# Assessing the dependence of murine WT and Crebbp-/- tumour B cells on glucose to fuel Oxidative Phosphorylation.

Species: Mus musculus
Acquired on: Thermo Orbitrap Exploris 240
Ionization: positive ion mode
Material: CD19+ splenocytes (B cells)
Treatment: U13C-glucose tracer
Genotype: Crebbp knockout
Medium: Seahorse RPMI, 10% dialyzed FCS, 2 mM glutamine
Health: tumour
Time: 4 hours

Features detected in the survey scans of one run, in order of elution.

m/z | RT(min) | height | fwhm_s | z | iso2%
212.088 | 5.17 | 3.5e5 | 24 | - | -
135.067 | 5.17 | 5.5e4 | 99 | - | -
138.055 | 5.20 | 1.2e5 | 12 | - | -
416.185 | 5.22 | 3.8e5 | 12 | 1 | -
194.118 | 5.25 | 9.0e5 | 16 | - | -
212.089 | 5.25 | 4.2e5 | 14 | - | -
152.093 | 5.25 | 2.5e5 | 82 | - | -
139.050 | 5.25 | 1.5e5 | 16 | - | -
212.138 | 5.25 | 7.4e4 | 62 | - | -
118.086 | 5.27 | 6.4e5 | 4 | - | -
159.092 | 5.27 | 5.0e4 | 15 | - | -
243.159 | 5.27 | 4.7e4 | 29 | - | -
120.066 | 5.30 | 1.7e5 | 211 | - | -
236.081 | 5.30 | 4.7e4 | 37 | - | -
212.054 | 5.31 | 6.8e4 | 36 | - | -
212.110 | 5.33 | 6.1e4 | 19 | - | -
405.199 | 5.34 | 2.7e5 | 207 | 1 | -
166.086 | 5.34 | 2.1e5 | 14 | - | -
212.082 | 5.36 | 9.3e4 | 11 | - | -
394.046 | 5.38 | 7.4e4 | 167 | - | -
486.281 | 5.39 | 2.1e5 | 196 | - | -
113.090 | 5.39 | 1.8e5 | 119 | - | -
181.097 | 5.39 | 5.3e4 | 82 | - | -
212.089 | 5.41 | 5.0e5 | 19 | - | -
112.051 | 5.41 | 7.5e4 | 12 | - | -
100.074 | 5.41 | 5.4e4 | 47 | - | -
455.181 | 5.42 | 1.6e5 | 11 | 1 | -
212.033 | 5.42 | 7.7e4 | 112 | - | -
124.087 | 5.44 | 3.8e5 | 6 | - | -
101.071 | 5.44 | 1.8e5 | 5 | - | -
244.093 | 5.44 | 1.6e5 | 11 | - | -
110.071 | 5.44 | 9.9e4 | 8 | - | -
87.055 | 5.44 | 7.9e4 | 5 | - | -
89.071 | 5.44 | 4.9e4 | 27 | - | -
382.201 | 5.45 | 6.7e5 | 171 | - | -
190.107 | 5.45 | 3.7e5 | 86 | - | -
109.076 | 5.45 | 9.9e4 | 94 | - | -
207.065 | 5.47 | 4.9e4 | 79 | - | -
383.205 | 5.50 | 1.2e5 | 64 | - | -
227.200 | 5.50 | 6.6e4 | 21 | - | -
487.285 | 5.50 | 5.7e4 | 69 | - | -
545.146 | 5.50 | 4.7e4 | 35 | - | -
194.118 | 5.52 | 1.0e6 | 13 | - | -
204.123 | 5.52 | 4.5e5 | 4 | - | -
212.138 | 5.53 | 9.1e4 | 25 | - | -
405.190 | 5.53 | 6.5e4 | 18 | - | -
547.701 | 5.53 | 6.4e4 | 42 | - | -
317.154 | 5.53 | 6.2e4 | 65 | - | -
261.145 | 5.55 | 7.0e4 | 14 | - | -
175.071 | 5.55 | 4.9e4 | 22 | - | -
275.091 | 5.56 | 6.1e4 | 65 | - | -
118.086 | 5.59 | 8.9e5 | 9 | - | -
236.073 | 5.59 | 2.0e5 | 111 | - | -
447.161 | 5.59 | 1.9e5 | 49 | - | -
467.147 | 5.59 | 7.1e4 | 30 | - | -
434.167 | 5.59 | 6.2e4 | 42 | - | -
256.166 | 5.59 | 5.3e4 | 45 | - | -
166.107 | 5.61 | 7.2e4 | 7 | - | -
616.288 | 5.61 | 4.9e4 | 69 | - | -
427.154 | 5.62 | 5.5e4 | 62 | - | -
536.642 | 5.62 | 4.9e4 | 18 | - | -
317.171 | 5.62 | 4.8e4 | 50 | - | -
175.133 | 5.62 | 4.6e4 | 40 | - | -
98.071 | 5.64 | 4.4e5 | 4 | - | -
103.087 | 5.64 | 3.8e5 | 4 | - | -
85.076 | 5.64 | 3.8e5 | 6 | - | -
229.143 | 5.64 | 5.4e4 | 23 | - | -
188.128 | 5.64 | 5.2e4 | 31 | - | -
127.050 | 5.66 | 7.8e5 | 11 | 1 | -
425.179 | 5.67 | 3.4e5 | 204 | - | -
641.685 | 5.67 | 5.4e4 | 11 | - | -
172.116 | 5.69 | 4.6e5 | 192 | 1 | -
259.081 | 5.69 | 1.1e5 | 9 | - | -
201.112 | 5.69 | 5.9e4 | 111 | - | -
295.165 | 5.69 | 5.5e4 | 25 | - | -
658.249 | 5.69 | 5.2e4 | 33 | - | -
329.174 | 5.70 | 5.1e4 | 14 | - | -
473.179 | 5.72 | 2.0e5 | 9 | 1 | -
365.239 | 5.72 | 1.8e5 | 11 | - | -
195.121 | 5.72 | 1.5e5 | 24 | - | -
657.256 | 5.72 | 1.2e5 | 56 | - | -
166.072 | 5.72 | 9.7e4 | 8 | - | -
456.156 | 5.72 | 5.5e4 | 16 | - | -
216.095 | 5.72 | 5.1e4 | 21 | - | -
212.117 | 5.72 | 4.7e4 | 14 | - | -
240.123 | 5.72 | 4.7e4 | 189 | - | -
278.065 | 5.72 | 4.7e4 | 10 | - | -
125.130 | 5.73 | 6.6e5 | 6 | 1 | -
262.091 | 5.73 | 3.4e5 | 9 | 1 | 9
316.162 | 5.73 | 1.6e5 | 67 | - | -
103.050 | 5.73 | 1.5e5 | 9 | - | -
212.053 | 5.73 | 1.2e5 | 19 | - | -
362.229 | 5.73 | 7.7e4 | 12 | - | -
470.169 | 5.73 | 6.6e4 | 12 | - | -
326.160 | 5.73 | 6.4e4 | 26 | - | -
230.118 | 5.73 | 5.0e4 | 78 | - | -
204.123 | 5.75 | 1.0e6 | 4 | - | -
212.088 | 5.75 | 7.1e5 | 33 | - | -
250.051 | 5.75 | 5.6e5 | 135 | 1 | -
72.081 | 5.75 | 2.6e5 | 10 | - | -
